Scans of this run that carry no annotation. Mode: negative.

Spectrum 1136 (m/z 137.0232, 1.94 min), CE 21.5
137.0231:100 93.0333:77 99.9242:6 50.9574:6

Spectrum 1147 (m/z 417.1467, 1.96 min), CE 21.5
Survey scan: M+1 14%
112.9842:100 68.9941:11 199.8504:10 200.8587:5 120.0537:3 187.1933:3

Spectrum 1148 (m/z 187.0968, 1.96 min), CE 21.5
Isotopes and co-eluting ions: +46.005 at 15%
187.0969:100 125.0958:42 71.0265:11 113.9250:8 159.8925:7 158.8921:6 143.8977:5 142.8968:5 99.9243:4 59.0123:4

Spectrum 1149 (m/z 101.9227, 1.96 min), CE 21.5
99.9244:100 101.9227:38 68.8832:15 68.8790:6

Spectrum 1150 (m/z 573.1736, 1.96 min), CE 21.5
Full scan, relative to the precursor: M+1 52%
158.9745:100 115.9192:49 163.0324:24 100.9321:18 401.3532:12 313.0532:11

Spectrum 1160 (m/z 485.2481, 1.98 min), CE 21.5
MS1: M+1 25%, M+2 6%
485.2459:100 163.0326:76 467.2369:15 53.9174:7 451.2607:4 337.1844:4 387.1715:2 321.2056:2

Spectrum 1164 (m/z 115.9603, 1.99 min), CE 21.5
99.9244:100 115.9564:6

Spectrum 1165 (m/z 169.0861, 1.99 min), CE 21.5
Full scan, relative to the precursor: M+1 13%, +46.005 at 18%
125.0959:100 169.0865:42 125.0595:8 97.0642:5 93.1246:5 110.1336:4

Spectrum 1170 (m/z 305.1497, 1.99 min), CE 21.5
305.1506:100 165.0285:58 277.1541:40 201.8594:23 200.8507:15 164.0359:14 115.9193:12 163.0322:12 99.9242:11 147.0550:10

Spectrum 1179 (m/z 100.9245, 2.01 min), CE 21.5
100.9322:100 100.9246:31 99.9244:31 100.9632:1 100.8979:1

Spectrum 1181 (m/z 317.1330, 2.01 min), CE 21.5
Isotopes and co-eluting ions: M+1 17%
219.0594:100 275.1227:79 161.9686:34 317.1323:25 163.9659:18 163.0323:18 289.1750:9 284.7833:7 147.0550:5 215.7955:4

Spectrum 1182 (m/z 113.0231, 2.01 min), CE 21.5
68.9943:100

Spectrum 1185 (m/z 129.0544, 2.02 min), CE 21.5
99.9243:100 84.9837:58 85.0280:36 129.0545:29 116.9273:17 84.0154:15

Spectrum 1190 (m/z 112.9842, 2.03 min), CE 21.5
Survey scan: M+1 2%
68.9942:100 112.9842:10

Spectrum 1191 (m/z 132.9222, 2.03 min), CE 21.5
115.9194:100 132.9222:19 100.9322:10 116.9198:4

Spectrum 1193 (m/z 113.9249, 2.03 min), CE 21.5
113.9249:100 68.9942:15 69.9976:13 97.9298:11

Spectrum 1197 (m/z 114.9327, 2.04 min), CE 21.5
114.9327:100 99.9244:98 97.9300:9 68.9942:8 71.0485:2

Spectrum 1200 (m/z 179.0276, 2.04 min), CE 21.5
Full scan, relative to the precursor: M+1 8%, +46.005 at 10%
179.0275:100 134.9867:19 134.8740:12 146.0477:11 162.0246:9 115.9192:7 145.0393:6 150.9525:4 89.0229:4 162.8878:3

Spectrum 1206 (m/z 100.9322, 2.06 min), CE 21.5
100.9321:100 83.9293:1

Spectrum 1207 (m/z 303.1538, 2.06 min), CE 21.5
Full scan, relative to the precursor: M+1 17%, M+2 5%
303.1538:100 163.0325:63 275.1589:38 147.0551:9 162.0246:9 200.8580:8 144.9225:4 115.9192:4 199.8505:4 241.1707:3

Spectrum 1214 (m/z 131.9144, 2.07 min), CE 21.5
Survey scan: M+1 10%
115.9194:100 99.9243:9 100.9322:6 70.0553:3

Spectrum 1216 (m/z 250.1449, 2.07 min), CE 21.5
250.1447:100 103.9186:4 204.9790:3 210.1562:2 149.9013:2 92.1126:2 53.0222:2 57.9743:2

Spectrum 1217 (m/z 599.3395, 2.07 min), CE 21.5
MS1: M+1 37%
131.0602:100 68.9473:24 68.9515:7 112.9843:4 599.3426:4 467.2719:4 485.2478:2

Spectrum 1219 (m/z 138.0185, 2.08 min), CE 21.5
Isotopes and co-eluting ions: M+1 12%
138.0184:100 71.0555:11 108.0204:9 71.0505:7 71.0587:7 94.0365:5 94.0286:4 62.9421:3

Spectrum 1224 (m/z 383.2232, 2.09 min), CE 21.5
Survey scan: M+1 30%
383.2229:100 164.0204:2 163.0302:1 181.0867:1 119.8791:1 108.1267:1 177.0914:1

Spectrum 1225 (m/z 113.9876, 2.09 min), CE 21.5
68.9943:100 69.9976:98 69.0652:77 97.9299:75 113.9876:14 86.9583:3

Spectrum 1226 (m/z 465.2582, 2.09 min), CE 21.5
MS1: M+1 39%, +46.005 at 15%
163.0325:100

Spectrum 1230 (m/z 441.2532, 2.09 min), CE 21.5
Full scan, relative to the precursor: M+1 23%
441.2533:100 293.1789:16 154.8944:5 396.1572:4 115.9196:3 395.1043:2 165.0255:2 116.9273:2 52.0002:2

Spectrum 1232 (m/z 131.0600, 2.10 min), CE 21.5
113.9249:100 131.0603:93 99.9243:43 87.0437:16 85.0644:6 98.9376:6 59.0123:4 113.0229:3 84.9480:3

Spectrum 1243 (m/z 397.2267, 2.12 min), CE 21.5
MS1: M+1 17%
397.2269:100 163.0325:18 70.8776:4 147.0559:3 311.1224:2 295.1270:1 379.1474:1 162.0258:1 268.1455:1 247.0913:1

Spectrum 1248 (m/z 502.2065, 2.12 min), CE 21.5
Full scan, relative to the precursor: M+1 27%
351.1967:100 150.0008:47 69.0723:33 69.0681:25 163.0325:12 164.0357:4 201.1118:4 438.3972:3 307.8156:3 165.9770:3

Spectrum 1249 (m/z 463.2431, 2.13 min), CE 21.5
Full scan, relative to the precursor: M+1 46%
163.0326:100

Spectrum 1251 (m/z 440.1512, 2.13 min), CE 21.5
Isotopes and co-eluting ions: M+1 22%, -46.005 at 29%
99.9243:100 395.1535:90 144.9224:84 71.0537:77 115.9192:74 71.0578:41 163.0322:41 100.9322:34 377.1417:30 71.0610:28

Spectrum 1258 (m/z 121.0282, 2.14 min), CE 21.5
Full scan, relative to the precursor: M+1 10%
121.0282:100 101.9231:2

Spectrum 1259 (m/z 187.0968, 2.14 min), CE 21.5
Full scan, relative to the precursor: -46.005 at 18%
187.0970:100 125.0960:48 159.8930:8 158.8921:7 113.9251:7 99.9244:7 141.1276:5 98.9378:4 100.9320:4 68.8784:4

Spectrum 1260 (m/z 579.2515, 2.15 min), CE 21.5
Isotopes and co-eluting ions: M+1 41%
112.9843:100 68.9942:13

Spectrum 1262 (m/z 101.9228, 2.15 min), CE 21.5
99.9244:100 101.9227:35

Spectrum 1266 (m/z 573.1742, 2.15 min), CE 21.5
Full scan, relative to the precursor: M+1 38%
158.9743:100 115.9193:62 163.0324:37 100.9319:20 189.1180:17 342.8489:16 159.2074:16 181.1608:13 200.9868:13

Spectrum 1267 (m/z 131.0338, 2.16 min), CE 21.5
113.9249:100 99.9244:38 87.0436:13 85.0644:10 71.0549:10 131.0341:6 71.0585:6 71.0498:5 98.9380:4 71.0617:4

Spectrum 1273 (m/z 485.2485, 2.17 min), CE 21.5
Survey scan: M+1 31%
163.0325:100 485.2513:92 467.2377:13 112.9843:9 53.9176:7 321.2076:4 337.1834:4 131.0601:3 451.8319:3 147.0559:2

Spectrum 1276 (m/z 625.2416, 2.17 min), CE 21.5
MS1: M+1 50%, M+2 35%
158.9744:100 68.9773:55 115.9193:49 163.0325:48 68.9730:32 100.9320:18 461.1882:11 123.8833:4 553.6743:4 70.9134:4

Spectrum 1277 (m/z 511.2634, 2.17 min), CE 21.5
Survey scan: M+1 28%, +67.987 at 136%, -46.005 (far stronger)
163.0325:100 69.4455:72 69.4412:45 112.9842:44 97.2656:11 366.5084:8 53.4826:7

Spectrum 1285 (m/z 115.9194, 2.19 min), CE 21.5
115.9194:100 99.9243:12 71.0787:2

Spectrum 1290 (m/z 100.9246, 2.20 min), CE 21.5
100.9321:100 100.9246:33 99.9244:32 100.9641:1 100.9031:1 100.8970:1

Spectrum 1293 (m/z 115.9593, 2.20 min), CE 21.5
99.9244:100 115.9571:5

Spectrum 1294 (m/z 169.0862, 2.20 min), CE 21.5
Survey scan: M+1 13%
125.0959:100 169.0859:49 71.0487:11 125.0597:10 141.0914:5 51.0018:5 61.0892:5 84.9919:5 59.0077:5 87.8761:4

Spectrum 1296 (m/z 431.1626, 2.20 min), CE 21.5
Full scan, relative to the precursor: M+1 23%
112.9842:100 163.0326:21 68.9941:10 62.0121:3 354.9027:3

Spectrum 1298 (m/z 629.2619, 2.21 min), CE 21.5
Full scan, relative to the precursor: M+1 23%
163.0325:100 465.2221:28 629.2623:11 162.0247:3

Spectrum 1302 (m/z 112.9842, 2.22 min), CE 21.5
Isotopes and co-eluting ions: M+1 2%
68.9942:100 112.9843:10 69.6671:2

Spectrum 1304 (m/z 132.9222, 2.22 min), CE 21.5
115.9194:100 132.9222:19 100.9321:10 116.9196:4

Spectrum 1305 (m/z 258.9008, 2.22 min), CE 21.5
200.8582:100 99.9243:5

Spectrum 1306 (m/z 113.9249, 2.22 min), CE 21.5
113.9249:100 68.9943:17 69.9976:14 68.8925:13 97.9298:12 68.8967:2

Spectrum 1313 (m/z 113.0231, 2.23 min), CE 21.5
68.9942:100

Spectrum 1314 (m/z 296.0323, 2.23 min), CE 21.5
296.0320:100 277.2165:9 278.2203:6 200.8585:4 195.1387:3 171.1019:3 268.0636:2 104.0499:2 142.9133:2

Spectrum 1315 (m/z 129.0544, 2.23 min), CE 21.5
99.9243:100 71.0539:50 84.9834:43 85.0280:27 129.0543:25 71.0577:20 71.0487:18 71.0608:16 84.9372:15 97.9301:12

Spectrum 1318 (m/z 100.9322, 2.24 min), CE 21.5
100.9322:100 99.9244:28 100.9246:25 100.9654:1 100.9027:1

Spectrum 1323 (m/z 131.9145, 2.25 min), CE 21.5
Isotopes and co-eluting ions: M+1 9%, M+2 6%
115.9193:100 99.9244:9 100.9322:6

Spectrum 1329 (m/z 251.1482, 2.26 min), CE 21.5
251.1477:100 129.0177:3 112.9842:3 141.9555:2 187.1104:2

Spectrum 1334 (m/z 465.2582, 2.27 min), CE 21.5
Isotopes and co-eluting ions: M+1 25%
163.0325:100 465.2603:2

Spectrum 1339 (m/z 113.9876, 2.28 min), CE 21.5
68.9943:100 69.9976:99 97.9299:95 113.9878:19 64.8886:4

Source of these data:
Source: Solanum lycopersicum
Mass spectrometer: Thermo Q Exactive Plus Orbitrap
Strain: Moneymaker
Extract: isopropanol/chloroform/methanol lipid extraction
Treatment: control (no waterlogging)
Material: roots
Method: C30 reversed phase, negative mode
Run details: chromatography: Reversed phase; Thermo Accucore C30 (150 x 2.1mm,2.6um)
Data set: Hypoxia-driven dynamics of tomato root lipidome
